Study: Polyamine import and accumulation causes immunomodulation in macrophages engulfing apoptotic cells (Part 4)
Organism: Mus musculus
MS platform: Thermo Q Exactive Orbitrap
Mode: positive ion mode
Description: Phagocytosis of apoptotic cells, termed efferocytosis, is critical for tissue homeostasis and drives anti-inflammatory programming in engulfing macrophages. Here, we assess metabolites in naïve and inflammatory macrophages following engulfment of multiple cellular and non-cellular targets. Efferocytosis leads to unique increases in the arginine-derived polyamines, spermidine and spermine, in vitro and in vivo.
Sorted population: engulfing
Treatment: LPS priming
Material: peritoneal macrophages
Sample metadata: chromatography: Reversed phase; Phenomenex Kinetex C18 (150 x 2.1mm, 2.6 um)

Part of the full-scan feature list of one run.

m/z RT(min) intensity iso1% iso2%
91.543 0.59 4.7e5 - -
212.011 0.59 4.3e5 - -
118.035 0.59 4.3e5 - -
102.533 0.59 4.3e5 - -
192.061 0.59 4.3e5 - -
71.030 0.59 3.4e5 - -
200.766 0.59 3.1e5 - -
257.976 0.59 3.0e5 - -
280.992 0.59 2.9e5 - -
239.966 0.59 2.8e5 - -
276.026 0.59 2.7e5 - -
93.602 0.59 2.7e5 - -
273.948 0.59 2.7e5 - -
103.032 0.59 2.4e5 - -
120.015 0.59 2.2e5 - -
104.529 0.59 2.1e5 - -
156.593 0.59 2.0e5 - -
138.108 0.59 2.0e5 - -
129.594 0.59 2.0e5 - -
74.033 0.59 2.0e5 - -
339.903 0.59 1.5e5 - -
229.764 0.59 1.5e5 - -
119.037 0.59 1.5e5 - -
166.114 0.59 1.5e5 - -
201.018 0.59 1.4e5 - -
104.524 0.59 1.4e5 - -
195.621 0.59 1.4e5 - -
183.982 0.59 1.3e5 - -
202.628 0.59 1.2e5 - -
269.920 0.59 1.2e5 - -
186.018 0.59 1.2e5 - -
102.116 0.59 3.7e5 - -
73.587 0.59 3.2e5 - -
152.110 0.59 3.1e5 - -
95.546 0.59 2.2e5 - -
74.531 0.59 2.0e5 - -
298.876 0.59 1.9e5 - -
142.589 0.59 1.0e5 - -
130.086 0.60 1.4e6 - -
209.946 0.60 4.2e5 - -
340.931 0.60 1.2e6 - -
236.906 0.60 1.2e6 - -
112.112 0.60 1.0e6 - -
372.881 0.60 1.0e6 - -
133.097 0.60 6.1e5 - -
132.987 0.60 5.9e5 - -
65.074 0.60 2.2e5 - -
152.947 0.61 1.2e6 - -
408.918 0.61 9.5e5 - -
764.832 0.61 9.3e5 - -
111.541 0.61 8.8e5 - -
440.868 0.61 8.0e5 - -
476.906 0.61 7.1e5 - -
170.957 0.61 7.1e5 - -
544.893 0.61 6.4e5 - -
508.856 0.61 6.0e5 - -
576.843 0.61 5.0e5 - -
113.036 0.61 4.2e5 - -
268.961 0.61 3.8e5 - -
712.818 0.61 3.7e5 - -
177.061 0.61 3.5e5 - -
117.139 0.61 2.9e5 - -
263.146 0.61 2.6e5 - -
108.537 0.61 2.3e5 - -
155.079 0.61 2.2e5 - -
261.961 0.61 2.0e5 - -
161.018 0.61 2.0e5 - -
188.212 0.61 1.3e5 - -
160.181 0.61 1.3e5 - -
124.037 0.61 1.3e6 - -
696.845 0.61 1.1e6 - -
699.853 0.61 9.5e5 - -
733.847 0.61 9.1e5 - -
631.866 0.61 8.1e5 - -
665.859 0.61 7.4e5 - -
775.826 0.61 4.0e5 - -
809.820 0.61 2.9e5 - -
138.052 0.61 2.2e5 - -
134.069 0.61 2.0e5 - -
120.987 0.61 1.8e5 - -
703.363 0.62 1.4e6 - -
532.894 0.62 1.4e6 - -
880.817 0.62 1.3e6 - -
854.810 0.62 1.1e6 - -
635.376 0.62 1.1e6 - -
135.053 0.62 1.1e6 - -
805.344 0.62 1.0e6 - -
82.027 0.62 1.0e6 - -
948.804 0.62 9.1e5 - -
180.063 0.62 9.0e5 - -
191.076 0.62 8.6e5 - -
115.037 0.62 7.2e5 - -
169.095 0.62 7.2e5 - -
65.020 0.62 6.9e5 - -
941.320 0.62 5.3e5 - -
140.068 0.62 4.7e5 - -
156.077 0.62 4.7e5 - -
89.108 0.62 4.5e5 - -
259.063 0.62 3.7e5 - -
106.038 0.62 3.5e5 - -
166.047 0.62 3.4e5 - -
194.078 0.62 3.0e5 - -
196.094 0.62 3.0e5 - -
154.047 0.62 3.0e5 - -
187.191 0.62 2.8e5 - -
78.032 0.62 2.5e5 - -
765.834 0.62 1.4e6 - -
731.841 0.62 1.4e6 - -
629.860 0.62 1.4e6 - -
663.853 0.62 1.4e6 - -
316.878 0.62 8.1e5 - -
258.899 0.62 6.4e5 - -
160.968 0.62 6.0e5 - -
122.925 0.62 5.8e5 - -
380.897 0.62 4.1e5 - -
520.841 0.62 3.8e5 - -
167.043 0.62 3.8e5 - -
199.990 0.62 3.5e5 - -
108.949 0.62 3.2e5 - -
140.032 0.62 2.6e5 - -
562.825 0.63 8.1e5 - -
248.891 0.63 7.2e5 - -
204.922 0.63 6.8e5 - -
210.935 0.63 5.8e5 - -
312.857 0.64 1.4e6 - -
292.872 0.64 9.1e5 - -
246.867 0.64 5.9e5 - -
433.112 0.64 3.9e5 - -
167.068 0.64 2.7e5 - -
348.834 0.64 1.2e6 - -
197.101 0.64 1.1e6 - -
268.893 0.64 1.0e6 - -
302.828 0.64 8.0e5 - -
211.141 0.64 7.4e5 - -
164.909 0.64 6.9e5 - -
304.825 0.64 5.8e5 - -
100.917 0.64 3.4e5 - -
152.068 0.64 3.2e5 - -
79.990 0.64 3.0e5 - -
193.131 0.64 2.7e5 - -
438.728 0.65 1.2e6 - -
154.880 0.65 1.2e6 - -
191.040 0.65 7.5e5 - -
156.877 0.65 7.2e5 - -
135.003 0.65 7.0e5 - -
123.972 0.65 6.9e5 - -
341.028 0.65 6.6e5 - -
114.893 0.65 6.4e5 - -
299.043 0.65 6.1e5 - -
179.933 0.65 3.2e5 - -
206.055 0.65 2.9e5 - -
125.032 0.65 2.8e5 - -
330.752 0.65 1.4e6 - -
376.731 0.65 1.4e6 - -
490.651 0.65 1.3e6 - -
488.654 0.65 1.2e6 - -
388.711 0.65 1.2e6 - -
390.708 0.65 1.1e6 - -
428.698 0.65 1.1e6 - -
169.058 0.65 9.0e5 - -
448.666 0.65 8.8e5 - -
446.669 0.65 8.7e5 - -
492.648 0.65 8.6e5 - -
548.609 0.65 8.2e5 - -
328.755 0.65 7.6e5 - -
386.714 0.65 7.4e5 - -
550.606 0.65 6.9e5 - -
205.068 0.65 6.2e5 - -
392.705 0.65 5.0e5 - -
450.664 0.65 4.9e5 - -
506.625 0.65 4.7e5 - -
192.024 0.65 4.7e5 - -
608.761 0.65 3.6e5 - -
520.865 0.65 2.8e5 - -
130.050 0.66 1.4e6 - -
129.102 0.66 1.3e6 - -
438.927 0.66 1.1e6 - -
434.689 0.66 1.1e6 - -
552.800 0.66 1.0e6 - -
90.056 0.66 9.8e5 - -
322.963 0.66 8.9e5 - -
434.886 0.66 8.2e5 - -
556.841 0.66 7.7e5 - -
554.796 0.66 7.1e5 - -
440.924 0.66 6.6e5 - -
554.845 0.66 6.2e5 - -
546.612 0.66 6.2e5 - -
496.886 0.66 5.6e5 - -
498.883 0.66 5.5e5 - -
670.714 0.66 5.4e5 - -
184.073 0.66 4.7e5 - -
336.940 0.66 4.5e5 - -
556.793 0.66 3.6e5 - -
558.838 0.66 2.9e5 - -
338.984 0.66 2.1e5 - -
614.800 0.66 2.1e5 - -
114.066 0.66 3.5e5 - -
842.444 0.67 2.0e5 - -
452.708 0.67 2.0e5 - -
145.049 0.67 1.8e5 - -
